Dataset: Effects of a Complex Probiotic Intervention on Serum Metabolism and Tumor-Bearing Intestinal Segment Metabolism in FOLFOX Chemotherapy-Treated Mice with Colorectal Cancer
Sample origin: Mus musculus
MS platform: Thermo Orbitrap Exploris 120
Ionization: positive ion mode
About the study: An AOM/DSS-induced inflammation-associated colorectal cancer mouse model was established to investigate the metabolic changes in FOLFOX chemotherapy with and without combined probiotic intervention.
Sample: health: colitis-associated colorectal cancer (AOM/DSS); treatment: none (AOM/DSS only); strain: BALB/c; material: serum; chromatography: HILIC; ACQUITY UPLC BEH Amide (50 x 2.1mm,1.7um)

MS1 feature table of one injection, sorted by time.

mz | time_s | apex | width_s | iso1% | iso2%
161.117 | 23 | 2.0e5 | 3 | - | -
137.071 | 23 | 1.8e6 | 3 | - | -
346.168 | 23 | 1.7e6 | 2 | - | -
298.222 | 23 | 1.6e6 | 3 | - | -
157.076 | 23 | 1.5e6 | 3 | - | -
347.258 | 23 | 1.5e6 | 3 | - | -
356.264 | 23 | 1.3e6 | 7 | 20 | -
316.144 | 23 | 1.0e6 | 3 | - | -
400.291 | 23 | 8.1e5 | 3 | - | -
148.039 | 23 | 7.2e5 | 3 | - | -
103.075 | 23 | 6.4e5 | 5 | - | -
466.353 | 23 | 6.1e5 | 3 | - | -
144.081 | 23 | 5.5e5 | 3 | - | -
168.069 | 23 | 5.3e5 | 3 | - | -
314.129 | 23 | 4.2e5 | 3 | - | -
684.203 | 23 | 4.1e5 | 11 | - | -
570.457 | 23 | 3.9e5 | 9 | - | -
217.180 | 23 | 3.4e5 | 3 | - | -
104.071 | 23 | 2.9e5 | 3 | - | -
540.446 | 23 | 2.8e5 | 9 | - | -
628.499 | 23 | 2.7e5 | 7 | - | -
584.473 | 23 | 2.4e5 | 9 | - | -
364.285 | 24 | 2.7e6 | 2 | - | -
117.102 | 24 | 2.2e6 | 3 | - | -
283.206 | 24 | 2.0e6 | 2 | - | -
325.222 | 24 | 2.0e6 | 2 | - | -
165.091 | 24 | 2.0e6 | 2 | - | -
245.136 | 24 | 1.7e6 | 4 | - | -
88.076 | 24 | 1.7e6 | 12 | - | -
220.108 | 24 | 1.4e6 | 4 | - | -
219.076 | 24 | 1.3e6 | 3 | - | -
146.060 | 24 | 1.3e6 | 3 | - | -
179.128 | 24 | 1.3e6 | 2 | - | -
114.091 | 24 | 1.1e6 | 3 | - | -
159.092 | 24 | 7.4e5 | 5 | - | -
132.044 | 24 | 5.5e5 | 4 | - | -
187.087 | 24 | 4.9e5 | 5 | - | -
189.066 | 24 | 4.8e5 | 4 | - | -
268.212 | 24 | 4.5e5 | 7 | - | -
614.484 | 24 | 3.9e5 | 7 | - | -
147.102 | 24 | 3.9e5 | 4 | - | -
526.431 | 24 | 3.6e5 | 5 | - | -
482.405 | 24 | 2.7e5 | 9 | - | -
84.081 | 24 | 2.5e5 | 11 | - | -
658.510 | 24 | 2.4e5 | 9 | - | -
219.174 | 24 | 2.4e5 | 3 | - | -
329.248 | 25 | 2.9e6 | 2 | - | -
172.063 | 25 | 2.8e6 | 3 | - | -
284.207 | 25 | 2.6e6 | 3 | - | -
285.221 | 25 | 2.6e6 | 3 | - | -
317.211 | 25 | 2.0e6 | 4 | 22 | -
506.310 | 25 | 2.0e6 | 2 | - | -
295.227 | 25 | 1.7e6 | 3 | - | -
277.216 | 25 | 1.7e6 | 3 | - | -
305.247 | 25 | 1.6e6 | 2 | - | -
315.160 | 25 | 1.4e6 | 3 | - | -
742.537 | 25 | 1.3e6 | 5 | - | -
741.527 | 25 | 1.3e6 | 3 | - | -
172.087 | 25 | 1.1e6 | 6 | - | -
125.071 | 25 | 6.9e5 | 4 | - | -
299.200 | 25 | 5.9e5 | 4 | - | -
149.071 | 25 | 5.8e5 | 10 | - | -
332.140 | 25 | 2.6e5 | 3 | - | -
221.092 | 25 | 2.7e6 | 4 | - | -
231.120 | 25 | 2.0e6 | 3 | - | -
279.232 | 25 | 1.5e6 | 3 | - | -
174.149 | 25 | 1.2e6 | 2 | - | -
165.112 | 25 | 1.2e6 | 2 | - | -
359.150 | 25 | 1.1e6 | 3 | - | -
185.071 | 25 | 6.9e5 | 7 | - | -
874.544 | 25 | 5.3e5 | 4 | - | -
329.140 | 25 | 5.0e5 | 6 | - | -
380.279 | 25 | 4.8e5 | 3 | - | -
292.227 | 25 | 4.7e5 | 5 | - | -
783.648 | 26 | 2.6e6 | 2 | - | -
253.165 | 26 | 2.5e6 | 3 | - | -
382.295 | 26 | 1.8e6 | 2 | - | -
100.076 | 26 | 1.6e6 | 3 | - | -
304.284 | 26 | 1.2e6 | 2 | - | -
325.145 | 26 | 1.1e6 | 3 | - | -
233.092 | 26 | 1.1e6 | 8 | - | -
270.191 | 26 | 8.5e5 | 4 | - | -
207.076 | 26 | 7.1e5 | 7 | - | -
314.217 | 26 | 5.9e5 | 3 | - | -
725.524 | 26 | 5.8e5 | 2 | - | -
237.148 | 26 | 4.7e5 | 9 | - | -
336.253 | 26 | 4.0e5 | 5 | - | -
102.128 | 27 | 3.0e6 | 15 | 8 | -
281.175 | 27 | 2.9e6 | 2 | - | -
717.591 | 27 | 3.6e5 | 5 | - | -
145.076 | 27 | 3.4e5 | 7 | - | -
218.092 | 27 | 3.1e6 | 7 | 13 | -
240.180 | 27 | 3.1e6 | 3 | - | -
805.627 | 27 | 2.6e6 | 9 | - | -
785.653 | 27 | 2.5e6 | 7 | 61 | -
731.608 | 27 | 2.1e6 | 9 | 44 | -
809.651 | 27 | 2.0e6 | 7 | - | -
89.060 | 27 | 1.5e6 | 3 | - | -
233.079 | 27 | 1.4e6 | 3 | - | -
689.559 | 27 | 1.3e6 | 7 | 47 | -
212.149 | 27 | 1.1e6 | 3 | - | -
78.175 | 27 | 1.0e6 | 7 | - | -
193.122 | 27 | 8.1e5 | 3 | - | -
133.086 | 27 | 7.9e5 | 5 | - | -
170.071 | 27 | 6.6e5 | 7 | - | -
177.112 | 27 | 5.4e5 | 3 | - | -
279.159 | 27 | 5.3e5 | 13 | - | -
177.066 | 27 | 2.7e5 | 8 | - | -
261.131 | 28 | 2.7e6 | 3 | - | -
701.559 | 28 | 2.5e6 | 8 | 40 | -
799.670 | 28 | 2.0e6 | 8 | - | -
284.207 | 28 | 2.0e6 | 3 | - | -
277.105 | 28 | 1.4e6 | 3 | - | -
173.078 | 28 | 8.5e5 | 6 | - | -
581.239 | 28 | 6.9e5 | 5 | - | -
431.314 | 28 | 6.9e5 | 2 | - | -
331.155 | 28 | 6.2e5 | 4 | - | -
835.665 | 28 | 5.7e5 | 5 | - | -
168.123 | 28 | 5.4e5 | 3 | - | -
725.561 | 28 | 4.6e5 | 5 | - | -
118.086 | 28 | 4.1e5 | 11 | - | -
386.199 | 28 | 3.9e5 | 3 | - | -
426.358 | 28 | 2.6e5 | 7 | - | -
90.297 | 28 | 1.6e5 | 3 | - | -
262.238 | 29 | 2.8e6 | 3 | - | -
279.232 | 29 | 1.8e6 | 3 | - | -
337.235 | 29 | 1.6e6 | 3 | - | -
298.274 | 29 | 1.5e6 | 3 | - | -
450.379 | 29 | 1.3e6 | 3 | - | -
398.290 | 29 | 1.3e6 | 3 | - | -
321.131 | 29 | 1.3e6 | 3 | - | -
299.149 | 29 | 1.1e6 | 3 | - | -
730.576 | 29 | 9.7e5 | 6 | - | -
305.157 | 29 | 8.4e5 | 3 | - | -
178.090 | 29 | 7.4e5 | 3 | - | -
370.259 | 29 | 6.7e5 | 3 | - | -
297.242 | 29 | 6.0e5 | 3 | - | -
90.410 | 29 | 5.6e5 | 7 | - | -
226.159 | 29 | 3.8e5 | 13 | - | -
575.467 | 29 | 3.7e5 | 4 | - | -
675.544 | 29 | 3.3e5 | 6 | - | -
834.645 | 29 | 2.9e5 | 3 | - | -
90.186 | 29 | 2.9e5 | 6 | - | -
707.595 | 29 | 1.9e5 | 3 | - | -
827.568 | 29 | 1.8e5 | 5 | - | -
86.953 | 29 | 1.4e6 | 5 | - | -
280.263 | 29 | 1.3e6 | 3 | - | -
335.221 | 29 | 8.2e5 | 3 | - | -
349.183 | 29 | 6.4e5 | 3 | - | -
235.108 | 29 | 4.7e5 | 3 | - | -
101.071 | 29 | 2.0e5 | 3 | - | -
90.067 | 30 | 1.9e6 | 5 | - | -
365.157 | 30 | 6.1e5 | 3 | - | -
140.118 | 30 | 3.9e5 | 7 | - | -
199.999 | 30 | 2.9e5 | 6 | - | -
90.521 | 30 | 2.9e5 | 6 | - | -
104.071 | 30 | 2.1e5 | 4 | - | -
718.581 | 31 | 1.9e6 | 3 | 40 | -
371.227 | 31 | 1.9e6 | 4 | - | -
108.056 | 31 | 1.6e6 | 11 | - | -
786.650 | 31 | 1.6e6 | 4 | - | -
188.967 | 31 | 1.2e6 | 3 | - | -
792.552 | 31 | 1.1e6 | 3 | - | -
409.183 | 31 | 8.3e5 | 4 | - | -
130.086 | 31 | 8.1e5 | 4 | - | -
393.209 | 31 | 6.0e5 | 3 | - | -
231.014 | 31 | 5.6e5 | 3 | - | -
249.025 | 31 | 5.2e5 | 3 | - | -
559.472 | 31 | 5.1e5 | 3 | - | -
577.482 | 31 | 4.7e5 | 3 | - | -
759.643 | 31 | 4.7e5 | 7 | - | -
714.551 | 31 | 4.4e5 | 4 | - | -
794.567 | 31 | 4.4e5 | 6 | - | -
416.285 | 31 | 3.9e5 | 3 | - | -
786.677 | 31 | 3.3e5 | 3 | - | -
760.675 | 31 | 3.1e5 | 5 | - | -
721.593 | 31 | 2.4e5 | 6 | - | -
685.203 | 31 | 2.2e5 | 3 | - | -
900.683 | 31 | 2.7e6 | 3 | 59 | -
716.566 | 31 | 2.7e6 | 3 | 40 | -
344.189 | 31 | 2.4e6 | 3 | - | -
111.055 | 31 | 1.6e6 | 7 | - | -
386.253 | 31 | 7.7e5 | 3 | - | -
251.128 | 31 | 7.7e5 | 3 | - | -
116.071 | 31 | 6.4e5 | 3 | - | -
415.253 | 31 | 5.8e5 | 3 | - | -
140.002 | 31 | 5.8e5 | 7 | - | -
758.479 | 31 | 5.7e5 | 5 | - | -
760.492 | 31 | 4.1e5 | 5 | - | -
787.508 | 31 | 3.5e5 | 5 | - | -
181.028 | 31 | 2.8e5 | 7 | - | -
165.051 | 31 | 2.6e5 | 6 | - | -
610.504 | 31 | 2.5e5 | 3 | - | -
733.556 | 31 | 2.0e5 | 4 | - | -
894.693 | 32 | 3.1e6 | 3 | 48 | -
878.570 | 32 | 2.4e6 | 3 | - | -
92.733 | 32 | 1.7e6 | 3 | - | -
880.717 | 32 | 1.6e6 | 3 | - | -
94.071 | 32 | 1.4e6 | 3 | - | -
840.587 | 32 | 1.0e6 | 3 | - | -
453.210 | 32 | 7.6e5 | 3 | - | -
85.076 | 32 | 5.0e5 | 3 | - | -
144.982 | 32 | 2.6e5 | 11 | - | -
866.661 | 33 | 3.0e6 | 3 | 66 | 26
87.842 | 33 | 1.5e6 | 3 | - | -
91.181 | 33 | 1.5e6 | 3 | - | -
842.605 | 33 | 9.5e5 | 2 | - | -
153.066 | 33 | 6.9e5 | 5 | - | -
872.555 | 33 | 3.1e6 | 3 | - | -
88.290 | 33 | 2.2e6 | 3 | - | -
870.692 | 33 | 2.0e6 | 3 | 44 | 23
91.625 | 33 | 1.7e6 | 3 | - | -
85.287 | 33 | 1.7e6 | 3 | - | -
802.575 | 33 | 1.6e6 | 2 | - | -
92.286 | 33 | 1.4e6 | 3 | - | -
88.514 | 33 | 1.2e6 | 3 | - | -
497.236 | 33 | 1.1e6 | 3 | - | -
86.285 | 33 | 1.1e6 | 3 | - | -
88.066 | 33 | 9.1e5 | 3 | - | -
89.730 | 34 | 3.1e6 | 3 | - | -
764.559 | 34 | 2.1e6 | 3 | - | -
564.359 | 34 | 1.9e6 | 7 | - | -
842.662 | 34 | 1.8e6 | 3 | 67 | -
744.628 | 34 | 1.7e6 | 2 | - | -
819.567 | 34 | 1.7e6 | 3 | - | -
763.546 | 34 | 1.1e6 | 3 | - | -
742.611 | 34 | 9.4e5 | 3 | - | -
795.570 | 35 | 2.6e6 | 3 | - | -
90.403 | 35 | 2.1e6 | 3 | - | -
88.510 | 35 | 2.0e6 | 3 | - | -
738.543 | 35 | 1.5e6 | 3 | - | -
85.399 | 35 | 1.5e6 | 2 | - | -
802.667 | 35 | 1.2e6 | 3 | 69 | -
774.638 | 35 | 2.7e6 | 3 | - | -
87.736 | 35 | 2.5e6 | 4 | - | -
86.950 | 35 | 2.3e6 | 3 | - | -
302.305 | 35 | 1.8e6 | 5 | - | -
88.958 | 35 | 1.4e6 | 3 | - | -
740.559 | 35 | 1.4e6 | 7 | - | -
196.652 | 35 | 1.1e6 | 4 | - | -
84.283 | 36 | 2.1e6 | 3 | - | -
754.539 | 36 | 1.1e6 | 5 | - | -
777.608 | 36 | 9.4e5 | 8 | - | -
86.067 | 36 | 5.3e5 | 5 | - | -
189.645 | 37 | 1.9e6 | 4 | - | -
84.062 | 37 | 1.9e6 | 3 | - | -
86.728 | 37 | 1.6e6 | 5 | - | -
85.955 | 37 | 1.6e6 | 3 | - | -
828.612 | 37 | 1.5e6 | 4 | - | -
757.592 | 37 | 1.0e6 | 4 | - | -
82.957 | 37 | 7.1e5 | 3 | - | -
84.844 | 37 | 6.1e5 | 3 | - | -
728.561 | 37 | 3.0e6 | 6 | 49 | -
766.534 | 37 | 2.1e6 | 4 | 39 | -
771.065 | 37 | 2.1e6 | 3 | - | -
716.557 | 37 | 1.5e6 | 3 | - | -
608.387 | 37 | 1.5e6 | 7 | - | -
189.767 | 37 | 1.4e6 | 3 | - | -
190.018 | 37 | 9.8e5 | 3 | - | -
190.148 | 37 | 9.7e5 | 4 | - | -
765.614 | 37 | 9.5e5 | 4 | - | -
88.503 | 37 | 8.4e5 | 3 | - | -
86.840 | 37 | 7.9e5 | 3 | - | -
189.894 | 37 | 6.8e5 | 3 | - | -
82.953 | 37 | 6.6e5 | 3 | - | -
190.143 | 37 | 6.5e5 | 3 | - | -
702.539 | 38 | 2.7e6 | 7 | - | -
742.536 | 38 | 1.8e6 | 4 | 73 | -
740.517 | 38 | 1.7e6 | 5 | - | -
764.523 | 38 | 1.2e6 | 5 | - | -
81.395 | 38 | 1.1e6 | 4 | - | -
652.408 | 39 | 8.9e5 | 4 | - | -
398.761 | 39 | 8.5e5 | 3 | 76 | -
168.065 | 39 | 7.8e5 | 9 | - | -
428.777 | 39 | 7.0e5 | 3 | - | -
778.048 | 39 | 6.8e5 | 3 | - | -
450.805 | 39 | 4.0e5 | 3 | - | -
716.523 | 40 | 2.4e6 | 5 | 47 | -
266.186 | 40 | 1.7e6 | 4 | - | -
772.527 | 40 | 1.3e6 | 5 | - | -
838.630 | 40 | 7.9e5 | 4 | - | -
270.315 | 40 | 5.3e5 | 3 | - | -
409.183 | 40 | 5.0e5 | 3 | - | -
696.439 | 40 | 4.8e5 | 5 | - | -
781.594 | 40 | 4.5e5 | 5 | - | -
379.249 | 40 | 3.0e5 | 5 | - | -
412.777 | 40 | 2.9e5 | 3 | - | -
205.086 | 40 | 1.8e5 | 16 | - | -
150.058 | 41 | 1.8e6 | 4 | - | -
826.597 | 41 | 1.4e6 | 4 | 41 | -
529.528 | 41 | 6.8e5 | 3 | - | -
823.602 | 41 | 6.6e5 | 6 | - | -
573.554 | 41 | 5.4e5 | 3 | - | -
800.656 | 41 | 3.8e5 | 7 | - | -
820.626 | 41 | 3.8e5 | 3 | - | -
844.529 | 41 | 3.1e5 | 9 | - | -
100.029 | 41 | 2.7e5 | 3 | - | -
78.175 | 41 | 2.7e5 | 5 | - | -
92.037 | 41 | 2.4e5 | 54 | - | -
830.623 | 41 | 2.3e5 | 3 | - | -
453.210 | 41 | 2.1e5 | 3 | - | -
86.060 | 41 | 3.0e6 | 5 | - | -
836.549 | 41 | 1.1e6 | 3 | 38 | 46
866.623 | 41 | 6.7e5 | 5 | - | -
429.373 | 41 | 4.0e5 | 9 | - | -
828.556 | 41 | 3.6e5 | 7 | - | -
72.081 | 41 | 3.1e5 | 34 | - | -
97.076 | 41 | 2.9e5 | 34 | - | -
740.465 | 41 | 2.6e5 | 4 | - | -
172.040 | 41 | 2.5e5 | 4 | - | -
433.283 | 41 | 2.5e5 | 7 | - | -
731.609 | 41 | 2.4e5 | 10 | - | -
288.253 | 41 | 1.8e5 | 9 | - | -
200.034 | 41 | 1.5e5 | 3 | - | -
802.592 | 42 | 1.6e6 | 9 | - | -
274.274 | 42 | 9.6e5 | 6 | - | -
279.083 | 42 | 7.2e5 | 4 | - | -
116.071 | 42 | 5.4e5 | 9 | - | -
279.159 | 42 | 4.8e5 | 37 | - | -
242.284 | 42 | 4.2e5 | 5 | - | -
342.336 | 42 | 4.1e5 | 7 | - | -
482.294 | 42 | 3.3e5 | 11 | - | -
830.567 | 42 | 3.0e5 | 8 | - | -
864.572 | 42 | 2.8e5 | 3 | - | -
868.640 | 42 | 2.8e5 | 5 | - | -
772.071 | 42 | 2.6e5 | 5 | - | -
421.259 | 42 | 2.5e5 | 3 | - | -
102.091 | 42 | 2.3e5 | 36 | - | -
252.126 | 42 | 1.9e5 | 4 | - | -
672.525 | 42 | 1.6e5 | 17 | - | -
236.164 | 42 | 1.6e5 | 5 | - | -
842.625 | 43 | 9.1e5 | 5 | 51 | -
902.576 | 43 | 6.5e5 | 33 | 45 | -
272.186 | 43 | 5.2e5 | 13 | - | -
344.228 | 43 | 5.0e5 | 32 | - | -
846.541 | 43 | 3.4e5 | 5 | - | -
870.653 | 43 | 3.0e5 | 5 | - | -
318.300 | 43 | 2.9e5 | 8 | - | -
112.059 | 43 | 2.6e5 | 32 | - | -
205.118 | 43 | 2.4e5 | 3 | - | -
200.237 | 43 | 2.3e5 | 3 | - | -
279.093 | 43 | 2.1e5 | 11 | - | -
101.071 | 43 | 2.0e5 | 34 | - | -
758.223 | 43 | 1.5e5 | 11 | - | -
173.071 | 43 | 3.0e6 | 22 | - | -
86.096 | 43 | 1.8e6 | 6 | - | -
804.607 | 43 | 8.2e5 | 8 | 46 | -
122.081 | 43 | 6.1e5 | 33 | - | -
90.091 | 43 | 6.1e5 | 43 | - | -
99.092 | 43 | 5.8e5 | 22 | - | -
99.055 | 43 | 5.5e5 | 11 | - | -
366.336 | 43 | 5.0e5 | 6 | - | -
113.071 | 43 | 4.6e5 | 6 | - | -
172.087 | 43 | 4.3e5 | 25 | - | -
252.159 | 43 | 3.9e5 | 8 | - | -
81.045 | 43 | 3.7e5 | 31 | - | -
793.554 | 43 | 3.5e5 | 8 | - | -
84.044 | 43 | 3.1e5 | 34 | - | -
132.102 | 43 | 2.8e5 | 33 | - | -
186.066 | 43 | 2.0e5 | 33 | - | -
283.175 | 43 | 1.7e5 | 36 | - | -
796.076 | 43 | 1.7e5 | 6 | - | -
175.087 | 44 | 9.9e5 | 21 | - | -
167.081 | 44 | 9.2e5 | 21 | - | -
803.598 | 44 | 8.2e5 | 9 | - | -
158.060 | 44 | 5.1e5 | 31 | - | -
150.055 | 44 | 4.9e5 | 22 | - | -
191.082 | 44 | 4.8e5 | 23 | - | -
411.322 | 44 | 3.9e5 | 15 | - | -
122.071 | 44 | 3.7e5 | 32 | - | -
396.274 | 44 | 3.6e5 | 5 | - | -
300.290 | 44 | 3.4e5 | 5 | - | -
242.113 | 44 | 3.4e5 | 4 | - | -
207.076 | 44 | 2.9e5 | 19 | - | -
191.023 | 44 | 2.9e5 | 4 | - | -
784.501 | 44 | 2.9e5 | 15 | 49 | -
234.149 | 44 | 2.8e5 | 7 | - | -
401.261 | 44 | 2.4e5 | 5 | - | -
219.095 | 44 | 2.3e5 | 22 | - | -
208.133 | 44 | 2.3e5 | 5 | - | -
343.227 | 44 | 2.2e5 | 6 | - | -
627.534 | 44 | 2.2e5 | 34 | - | -
199.107 | 44 | 1.8e5 | 7 | - | -
188.082 | 44 | 1.8e5 | 31 | - | -
162.055 | 44 | 1.6e5 | 14 | - | -
568.341 | 44 | 1.2e5 | 17 | - | -
345.134 | 44 | 1.2e5 | 6 | - | -
108.056 | 45 | 1.9e6 | 29 | 6 | -
226.180 | 45 | 1.7e6 | 4 | 17 | -
244.191 | 45 | 1.7e6 | 4 | 15 | -
246.133 | 45 | 6.7e5 | 7 | - | -
198.185 | 45 | 3.9e5 | 4 | - | -
266.173 | 45 | 3.8e5 | 3 | - | -
140.082 | 45 | 3.6e5 | 5 | - | -
180.175 | 45 | 3.4e5 | 3 | - | -
135.044 | 45 | 2.8e5 | 27 | - | -
233.092 | 45 | 2.5e5 | 28 | - | -
443.273 | 45 | 2.2e5 | 11 | - | -
493.292 | 45 | 2.1e5 | 19 | - | -
251.077 | 45 | 2.1e5 | 4 | - | -
